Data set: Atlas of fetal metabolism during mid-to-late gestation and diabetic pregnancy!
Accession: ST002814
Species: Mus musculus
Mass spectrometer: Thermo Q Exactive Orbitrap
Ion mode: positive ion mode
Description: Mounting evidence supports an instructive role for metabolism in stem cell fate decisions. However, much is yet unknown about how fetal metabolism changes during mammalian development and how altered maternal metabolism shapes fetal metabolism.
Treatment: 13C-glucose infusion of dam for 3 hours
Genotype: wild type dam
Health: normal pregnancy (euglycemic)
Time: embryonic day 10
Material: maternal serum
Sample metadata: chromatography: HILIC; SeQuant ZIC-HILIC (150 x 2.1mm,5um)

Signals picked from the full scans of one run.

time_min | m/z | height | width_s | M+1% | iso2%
2.50 | 127.0501 | 1.2e5 | 34 | - | -
2.55 | 404.3261 | 3.0e5 | 21 | 24 | -
2.55 | 124.0967 | 1.4e5 | 28 | - | -
2.55 | 123.0401 | 1.3e5 | 25 | - | -
2.55 | 175.0476 | 1.1e5 | 31 | - | -
2.55 | 190.0494 | 9.3e4 | 56 | - | -
2.55 | 257.1486 | 5.6e4 | 111 | - | -
2.55 | 383.2164 | 5.1e4 | 134 | - | -
2.55 | 265.0788 | 4.6e4 | 31 | - | -
2.61 | 304.2990 | 2.7e5 | 43 | 24 | -
2.61 | 136.0391 | 1.4e5 | 28 | - | -
2.61 | 609.3432 | 1.1e5 | 21 | - | -
2.61 | 124.0523 | 1.1e5 | 22 | - | -
2.61 | 107.0705 | 8.6e4 | 25 | - | -
2.61 | 205.0966 | 5.6e4 | 28 | - | -
2.66 | 154.0495 | 2.4e5 | 34 | - | -
2.66 | 150.0581 | 1.9e5 | 37 | - | -
2.66 | 282.2438 | 1.0e5 | 15 | - | -
2.66 | 434.3364 | 1.0e5 | 25 | - | -
2.66 | 243.0969 | 9.6e4 | 37 | - | -
2.66 | 159.1125 | 9.2e4 | 47 | - | -
2.66 | 153.0444 | 6.6e4 | 34 | - | -
2.66 | 153.0860 | 6.4e4 | 28 | - | -
2.66 | 153.0150 | 5.9e4 | 22 | - | -
2.66 | 105.0742 | 5.5e4 | 127 | - | -
2.66 | 197.0569 | 5.0e4 | 22 | - | -
2.66 | 153.0717 | 4.6e4 | 12 | - | -
2.71 | 171.1203 | 2.3e5 | 61 | - | -
2.71 | 262.0233 | 1.6e5 | 44 | - | -
2.71 | 178.0530 | 1.2e5 | 50 | - | -
2.71 | 123.0911 | 1.1e5 | 25 | - | -
2.71 | 112.0758 | 5.8e4 | 38 | - | -
2.71 | 177.0655 | 5.7e4 | 31 | - | -
2.71 | 228.1226 | 4.5e4 | 121 | - | -
2.76 | 180.0651 | 1.8e5 | 49 | - | -
2.76 | 200.1393 | 1.2e5 | 41 | - | -
2.76 | 250.0929 | 9.3e4 | 34 | - | -
2.76 | 220.1361 | 7.5e4 | 50 | - | -
2.76 | 319.1675 | 5.1e4 | 43 | - | -
2.76 | 233.1855 | 4.5e4 | 38 | - | -
2.76 | 244.9970 | 4.4e4 | 38 | - | -
2.76 | 330.1691 | 4.1e4 | 105 | - | -
2.81 | 271.0739 | 2.9e5 | 41 | 12 | -
2.81 | 380.0859 | 2.0e5 | 53 | - | -
2.81 | 291.1906 | 9.3e4 | 52 | - | -
2.81 | 282.2987 | 7.6e4 | 13 | - | -
2.81 | 176.0372 | 7.3e4 | 83 | - | -
2.81 | 190.0860 | 6.5e4 | 38 | - | -
2.81 | 206.0844 | 5.4e4 | 22 | - | -
2.86 | 188.0915 | 2.9e5 | 59 | - | -
2.86 | 146.0809 | 2.9e5 | 53 | - | -
2.86 | 233.0915 | 2.5e5 | 44 | 13 | -
2.86 | 160.1077 | 8.0e4 | 32 | - | -
2.86 | 269.1375 | 6.5e4 | 35 | - | -
2.86 | 147.0761 | 6.5e4 | 34 | - | -
2.86 | 425.3362 | 5.1e4 | 22 | - | -
2.86 | 262.1101 | 3.1e4 | 35 | - | -
2.86 | 476.1662 | 3.1e4 | 19 | - | -
2.92 | 139.0500 | 1.4e5 | 71 | - | -
2.92 | 142.0861 | 1.4e5 | 44 | - | -
2.92 | 127.0389 | 5.1e4 | 32 | - | -
2.92 | 118.1227 | 4.9e4 | 35 | - | -
2.92 | 224.1851 | 2.6e4 | 125 | - | -
2.97 | 286.1026 | 1.6e5 | 42 | 15 | -
2.97 | 231.1333 | 8.9e4 | 57 | - | -
2.97 | 109.0320 | 4.2e4 | 26 | - | -
2.97 | 211.1436 | 4.0e4 | 57 | - | -
2.97 | 277.0633 | 3.2e4 | 32 | - | -
2.97 | 244.1174 | 2.8e4 | 93 | - | -
2.97 | 240.1014 | 2.7e4 | 35 | - | -
2.97 | 245.1490 | 2.7e4 | 81 | - | -
2.97 | 510.3530 | 2.4e4 | 16 | - | -
3.02 | 168.0653 | 9.5e4 | 32 | - | -
3.02 | 207.0767 | 3.5e4 | 29 | - | -
3.02 | 377.1445 | 2.5e4 | 42 | - | -
3.02 | 209.0685 | 2.4e4 | 26 | - | -
3.02 | 150.0547 | 2.3e4 | 22 | - | -
3.08 | 281.2944 | 3.2e5 | 48 | - | -
3.08 | 219.0179 | 1.3e5 | 48 | - | -
3.08 | 168.1016 | 1.2e5 | 45 | - | -
3.08 | 113.0347 | 9.4e4 | 38 | - | -
3.08 | 170.0809 | 7.4e4 | 57 | - | -
3.08 | 154.0611 | 5.9e4 | 60 | - | -
3.08 | 462.1504 | 4.8e4 | 26 | - | -
3.08 | 240.9996 | 3.9e4 | 45 | - | -
3.08 | 117.0547 | 3.2e4 | 35 | - | -
3.08 | 251.0631 | 2.5e4 | 26 | - | -
3.13 | 172.1521 | 1.4e5 | 44 | - | -
3.13 | 151.0612 | 7.1e4 | 45 | - | -
3.13 | 283.1029 | 6.5e4 | 42 | - | -
3.13 | 229.0813 | 5.4e4 | 38 | - | -
3.13 | 282.1549 | 4.1e4 | 22 | - | -
3.13 | 293.1348 | 4.1e4 | 55 | - | -
3.13 | 236.0444 | 2.9e4 | 42 | - | -
3.13 | 102.0552 | 2.9e4 | 48 | - | -
3.18 | 169.0605 | 1.7e5 | 48 | - | -
3.18 | 130.0649 | 4.4e4 | 86 | - | -
3.18 | 251.1383 | 4.2e4 | 35 | - | -
3.18 | 122.0811 | 4.1e4 | 127 | - | -
3.18 | 221.0148 | 4.0e4 | 48 | - | -
3.18 | 244.0365 | 3.9e4 | 39 | - | -
3.18 | 128.0705 | 3.4e4 | 90 | - | -
3.18 | 212.0784 | 2.0e4 | 71 | - | -
3.18 | 143.0813 | 2.0e4 | 93 | - | -
3.18 | 206.1126 | 1.8e4 | 29 | - | -
3.18 | 376.1855 | 1.7e4 | 19 | - | -
3.18 | 206.0029 | 1.5e4 | 23 | - | -
3.24 | 223.1072 | 3.5e5 | 39 | 13 | -
3.24 | 309.1436 | 1.2e5 | 39 | 14 | -
3.24 | 188.0702 | 1.1e5 | 39 | - | -
3.24 | 228.0624 | 9.3e4 | 35 | - | -
3.24 | 160.0754 | 6.6e4 | 39 | - | -
3.24 | 134.0809 | 4.2e4 | 45 | - | -
3.24 | 280.0840 | 2.0e4 | 39 | - | -
3.24 | 222.0789 | 1.4e4 | 22 | - | -
3.29 | 150.1122 | 6.8e4 | 48 | - | -
3.29 | 192.1899 | 2.8e4 | 22 | - | -
3.34 | 242.0993 | 1.5e5 | 45 | - | -
3.34 | 192.0650 | 2.8e4 | 45 | - | -
3.34 | 180.1015 | 2.1e4 | 71 | - | -
3.34 | 189.1482 | 2.0e4 | 99 | - | -
3.34 | 173.0807 | 1.9e4 | 61 | - | -
3.34 | 194.1383 | 1.7e4 | 58 | - | -
3.34 | 312.1560 | 1.4e4 | 23 | - | -
3.34 | 224.1276 | 1.2e4 | 42 | - | -
3.34 | 177.1483 | 1.2e4 | 20 | - | -
3.40 | 224.0912 | 1.6e5 | 48 | 13 | -
3.40 | 200.0914 | 4.3e4 | 74 | - | -
3.40 | 253.2633 | 3.2e4 | 45 | - | -
3.40 | 164.0666 | 2.6e4 | 93 | - | -
3.40 | 74.0606 | 2.3e4 | 143 | - | -
3.40 | 217.0815 | 2.2e4 | 55 | - | -
3.40 | 226.1278 | 1.9e4 | 45 | - | -
3.40 | 220.0821 | 1.9e4 | 39 | - | -
3.40 | 280.1619 | 1.5e4 | 29 | - | -
3.40 | 203.0911 | 1.4e4 | 29 | - | -
3.40 | 290.2681 | 1.4e4 | 39 | - | -
3.40 | 236.0911 | 1.2e4 | 26 | - | -
3.40 | 318.1539 | 1.2e4 | 16 | - | -
3.45 | 268.1033 | 6.4e4 | 42 | - | -
3.45 | 261.0281 | 6.4e4 | 45 | - | -
3.45 | 288.1797 | 6.0e4 | 86 | - | -
3.45 | 237.1228 | 5.2e4 | 39 | 27 | -
3.45 | 313.1747 | 4.6e4 | 121 | - | -
3.45 | 257.1124 | 3.5e4 | 36 | - | -
3.45 | 136.0755 | 2.0e4 | 55 | - | -
3.45 | 262.1926 | 2.0e4 | 32 | - | -
3.45 | 313.9824 | 1.2e4 | 13 | - | -
3.50 | 217.1178 | 1.3e5 | 58 | 13 | -
3.50 | 256.1649 | 9.7e4 | 114 | 13 | -
3.50 | 276.1950 | 7.1e4 | 118 | - | -
3.50 | 151.0863 | 6.4e4 | 23 | - | -
3.50 | 248.0693 | 6.0e4 | 23 | - | -
3.50 | 176.0914 | 5.6e4 | 105 | - | -
3.50 | 257.9800 | 5.1e4 | 26 | - | -
3.50 | 271.1533 | 5.1e4 | 71 | - | -
3.50 | 234.1501 | 4.9e4 | 48 | - | -
3.50 | 156.0417 | 3.9e4 | 23 | - | -
3.50 | 255.1220 | 3.0e4 | 61 | - | -
3.50 | 165.1132 | 2.7e4 | 232 | - | -
3.50 | 231.0431 | 2.2e4 | 20 | - | -
3.50 | 253.0246 | 2.0e4 | 16 | - | -
3.50 | 236.1122 | 1.9e4 | 61 | - | -
3.50 | 231.1426 | 1.6e4 | 61 | - | -
3.50 | 374.2164 | 1.6e4 | 39 | - | -
3.50 | 324.0906 | 1.4e4 | 20 | - | -
3.50 | 327.1542 | 1.4e4 | 20 | - | -
3.50 | 243.1029 | 1.3e4 | 26 | - | -
3.56 | 258.1078 | 6.9e4 | 45 | - | -
3.56 | 145.0969 | 4.9e4 | 52 | - | -
3.56 | 189.0690 | 2.4e4 | 45 | - | -
3.56 | 197.0683 | 1.6e4 | 13 | - | -
3.56 | 476.2588 | 1.4e4 | 23 | - | -
3.56 | 122.0600 | 1.3e4 | 13 | - | -
3.61 | 242.1130 | 1.1e5 | 42 | - | -
3.61 | 126.0661 | 6.2e4 | 45 | - | -
3.61 | 212.0134 | 5.9e4 | 39 | - | -
3.61 | 240.0707 | 5.9e4 | 23 | - | -
3.61 | 245.0262 | 5.8e4 | 23 | - | -
3.61 | 342.2012 | 4.1e4 | 90 | - | -
3.61 | 206.1020 | 3.6e4 | 74 | - | -
3.61 | 228.2680 | 3.4e4 | 45 | - | -
3.61 | 286.1640 | 2.9e4 | 68 | - | -
3.61 | 323.1802 | 2.9e4 | 49 | - | -
3.61 | 332.1844 | 2.0e4 | 65 | - | -
3.61 | 227.1274 | 2.0e4 | 26 | - | -
3.61 | 229.1431 | 1.5e4 | 39 | - | -
3.61 | 197.1282 | 1.4e4 | 36 | - | -
3.67 | 160.0965 | 2.6e5 | 117 | 8 | -
3.67 | 256.1479 | 9.7e4 | 36 | - | -
3.67 | 139.0421 | 4.5e4 | 36 | - | -
3.67 | 213.0519 | 4.4e4 | 39 | - | -
3.67 | 186.0757 | 3.8e4 | 42 | - | -
3.67 | 271.0919 | 1.9e4 | 23 | - | -
3.67 | 195.0739 | 1.9e4 | 55 | - | -
3.67 | 180.0863 | 1.6e4 | 23 | - | -
3.67 | 162.0546 | 1.6e4 | 26 | - | -
3.67 | 226.1069 | 1.4e4 | 23 | - | -
3.72 | 218.1382 | 3.2e5 | 46 | 14 | -
3.72 | 114.0535 | 1.5e5 | 26 | - | -
